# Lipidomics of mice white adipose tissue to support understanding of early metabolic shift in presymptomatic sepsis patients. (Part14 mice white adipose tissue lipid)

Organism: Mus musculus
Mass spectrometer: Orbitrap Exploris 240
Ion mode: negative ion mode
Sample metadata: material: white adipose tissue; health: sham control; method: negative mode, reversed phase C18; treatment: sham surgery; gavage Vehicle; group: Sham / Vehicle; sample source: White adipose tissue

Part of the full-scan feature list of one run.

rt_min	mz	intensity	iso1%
13.75	1216.154	2.5e5	-
13.75	1069.095	2.4e5	-
13.75	1094.174	2.3e5	-
13.76	1207.059	1.6e6	60
13.76	1297.109	1.2e6	60
13.76	1205.059	1.1e6	117
13.76	1295.108	8.1e5	96
13.76	1251.064	7.3e5	95
13.76	1084.147	6.6e5	-
13.76	1076.115	6.2e5	77
13.76	1379.221	5.6e5	91
13.76	1065.223	5.0e5	79
13.76	1414.159	4.0e5	-
13.76	1068.221	2.5e5	-
13.76	1135.135	2.3e5	-
13.77	1085.218	7.3e5	82
13.77	1337.067	5.1e5	96
13.77	440.889	2.8e5	-
13.77	1089.213	2.8e5	-
13.78	1324.306	4.2e5	71
13.78	1323.306	2.8e5	-
13.78	1384.077	2.7e5	89
13.78	964.211	2.4e5	-
13.79	968.228	2.6e6	84
13.79	521.082	2.0e6	42
13.79	1031.157	1.4e6	41
13.79	862.185	1.3e6	81
13.79	1223.123	1.2e6	38
13.79	661.110	9.4e5	55
13.79	1050.150	7.9e5	88
13.79	1075.174	6.1e5	-
13.79	1185.195	3.6e5	-
13.79	1174.201	3.0e5	-
13.79	1027.267	2.7e5	-
13.79	1250.113	2.4e5	-
13.80	861.184	1.3e6	-
13.80	1156.186	1.2e6	-
13.80	1040.124	9.2e5	71
13.80	1191.096	7.6e5	88
13.80	977.231	6.5e5	96
